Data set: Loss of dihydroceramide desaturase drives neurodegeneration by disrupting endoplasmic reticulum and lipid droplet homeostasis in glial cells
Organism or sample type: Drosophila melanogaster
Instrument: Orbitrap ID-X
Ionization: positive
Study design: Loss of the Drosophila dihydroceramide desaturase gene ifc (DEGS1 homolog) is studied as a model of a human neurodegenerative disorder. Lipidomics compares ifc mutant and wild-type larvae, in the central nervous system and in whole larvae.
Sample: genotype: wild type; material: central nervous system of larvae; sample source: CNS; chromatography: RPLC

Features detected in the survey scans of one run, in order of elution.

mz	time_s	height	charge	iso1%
801.611	892	1.8e5	1	45
827.610	892	4.3e4	-	-
912.452	892	2.4e5	-	-
815.627	892	1.7e5	1	40
890.471	892	1.5e5	1	51
1449.986	892	9.3e4	1	61
752.462	892	6.5e4	-	-
798.459	892	6.0e4	1	43
957.420	892	5.9e4	-	-
821.466	892	4.6e4	-	-
760.478	892	4.3e4	-	-
664.464	892	4.2e4	-	-
826.458	893	5.3e4	1	50
1110.397	893	4.1e4	1	42
978.398	893	4.4e4	-	-
759.474	894	1.6e5	-	-
934.434	894	1.4e5	1	41
956.416	894	9.5e4	-	-
843.448	894	9.2e4	1	47
820.441	894	5.3e4	1	41
913.456	894	1.3e5	-	-
840.622	894	9.1e4	1	54
826.607	894	8.8e4	-	-
1088.416	894	6.5e4	1	40
928.419	894	6.2e4	1	39
950.400	894	5.7e4	-	-
724.506	894	5.6e4	-	-
1138.755	894	4.2e4	-	-
869.674	894	4.7e4	-	-
766.533	894	4.3e4	-	-
889.529	896	9.6e4	1	58
872.538	896	4.8e4	1	60
790.559	897	1.8e5	1	46
980.515	897	1.4e5	1	50
517.903	897	1.2e5	2	83
1034.797	897	1.1e5	1	99
1002.496	897	9.3e4	1	46
1061.807	897	7.5e4	-	-
470.420	897	6.4e4	-	-
755.534	897	5.6e4	-	-
972.734	897	5.2e4	1	43
1024.478	897	4.6e4	1	40
760.462	897	4.3e4	-	-
795.514	899	5.4e4	-	-
832.589	899	6.9e4	1	30
962.491	899	4.6e4	1	52
766.523	899	1.1e5	1	43
984.473	900	7.5e4	1	46
264.899	900	6.7e4	-	-
255.945	900	6.3e4	-	-
794.650	900	5.9e4	1	66
830.492	900	1.6e5	1	50
902.692	900	1.4e5	1	53
831.586	900	1.2e5	-	-
752.604	901	2.8e5	1	46
242.917	901	1.6e5	-	-
1006.455	901	7.6e4	1	39
729.527	901	7.4e4	-	-
1028.437	901	4.7e4	1	42
462.845	901	5.4e4	-	-
327.895	901	5.1e4	-	-
824.476	901	4.8e4	-	-
676.491	902	1.3e5	1	45
418.881	902	1.2e5	-	-
396.899	902	1.0e5	-	-
440.863	902	8.8e4	-	-
220.935	902	1.9e5	-	-
412.864	902	4.3e4	-	-
564.462	902	6.6e4	1	44
422.399	903	1.2e5	1	30
592.494	903	9.1e4	1	44
956.416	904	1.2e5	1	45
774.528	904	7.9e4	1	57
978.398	904	7.2e4	1	35
1083.789	904	6.6e4	1	57
1061.807	904	6.6e4	1	85
935.437	904	9.5e4	1	35
844.451	904	5.6e4	-	-
821.466	905	7.5e4	-	-
935.528	905	4.6e4	-	-
890.470	907	2.9e5	1	47
1471.969	907	1.3e5	-	-
750.575	907	1.2e5	1	46
688.551	907	1.1e5	1	45
820.441	907	1.1e5	-	-
758.544	907	1.0e5	1	39
1450.487	907	9.6e4	1	35
728.520	907	9.1e4	-	-
928.419	907	8.4e4	-	-
753.465	907	8.3e4	1	23
826.606	907	7.0e4	1	48
772.559	907	6.1e4	1	46
659.485	907	5.9e4	-	-
837.431	907	5.8e4	-	-
799.462	907	5.7e4	-	-
733.480	907	5.4e4	2	71
1090.229	907	5.0e4	2	103
1493.951	907	4.8e4	1	86
1420.036	907	4.3e4	1	104
826.458	907	7.7e4	-	-
715.541	907	7.6e4	1	37
815.449	907	7.2e4	-	-
840.622	907	4.2e4	-	-
660.520	907	2.2e5	1	53
1192.210	907	4.2e4	2	160
759.564	908	2.1e5	1	37
752.462	908	1.7e5	-	-
1472.972	908	1.4e5	1	41
787.596	908	7.7e4	1	59
821.444	908	7.2e4	1	23
730.597	908	7.2e4	-	-
760.477	908	6.6e4	-	-
764.591	908	5.9e4	1	50
934.434	909	2.1e5	-	-
682.562	909	1.9e5	1	38
843.448	909	1.5e5	-	-
798.459	909	1.4e5	-	-
950.400	909	8.4e4	-	-
709.547	909	6.1e4	-	-
1106.781	909	5.7e4	-	-
972.383	909	4.4e4	1	31
759.474	909	2.9e5	-	-
718.583	909	7.3e4	1	59
739.498	909	6.0e4	-	-
1088.415	909	5.7e4	-	-
774.444	909	5.2e4	1	70
724.608	909	4.8e4	-	-
656.536	909	4.2e4	-	-
1454.020	909	2.3e5	1	86
740.562	909	5.8e4	1	50
827.461	909	4.8e4	-	-
862.624	909	4.6e4	-	-
490.462	910	2.5e5	1	35
1476.001	910	6.6e4	1	104
1289.943	910	4.2e4	-	-
645.978	910	4.6e4	-	-
928.708	911	8.4e4	1	58
502.316	911	4.5e4	-	-
645.476	912	6.1e4	1	39
928.560	913	1.6e5	1	63
887.516	913	9.7e4	-	-
418.881	913	8.9e4	-	-
396.899	913	8.3e4	-	-
942.576	913	5.2e4	-	-
220.935	914	1.6e5	-	-
242.917	914	1.1e5	-	-
440.863	914	6.5e4	-	-
744.260	914	4.4e4	1	77
327.895	914	4.5e4	-	-
886.513	914	1.5e5	-	-
264.899	914	4.4e4	-	-
858.482	915	1.1e5	1	56
725.510	915	9.3e4	1	32
888.516	915	4.5e4	-	-
858.666	916	2.9e5	1	59
782.593	916	2.1e5	1	50
716.229	916	1.5e5	1	67
754.561	916	1.3e5	1	49
739.525	916	9.2e4	-	-
982.431	916	8.0e4	-	-
869.464	916	7.9e4	1	47
681.472	917	6.6e4	1	57
1480.035	917	2.1e5	1	86
938.468	917	1.7e5	1	64
841.642	917	1.6e5	-	-
960.450	917	1.3e5	1	43
846.456	917	5.9e4	-	-
1004.414	917	5.4e4	-	-
813.611	917	4.9e4	-	-
881.512	917	4.3e4	-	-
1139.770	917	4.2e4	-	-
954.435	917	4.0e4	-	-
743.531	919	2.3e5	-	-
827.627	919	2.1e5	1	44
916.486	919	1.6e5	1	40
856.581	919	1.3e5	-	-
1482.042	919	9.4e4	-	-
842.646	919	9.0e4	1	37
778.477	919	7.3e4	1	46
1446.053	919	4.1e4	-	-
599.503	919	1.8e5	1	43
577.519	919	1.8e5	1	47
805.642	919	5.5e4	-	-
403.233	919	5.1e4	-	-
226.180	919	4.8e4	-	-
936.567	919	4.4e4	-	-
843.018	919	4.4e4	-	-
1212.774	919	4.3e4	-	-
833.674	920	2.5e5	1	60
840.516	920	1.6e5	-	-
882.606	920	1.1e5	1	47
812.494	920	9.6e4	-	-
1109.818	920	7.5e4	1	45
860.534	920	6.4e4	-	-
756.039	920	5.0e4	-	-
755.509	920	4.9e4	2	91
924.647	920	4.5e4	-	-
1234.757	920	4.4e4	-	-
855.487	920	4.4e4	-	-
839.555	920	4.3e4	-	-
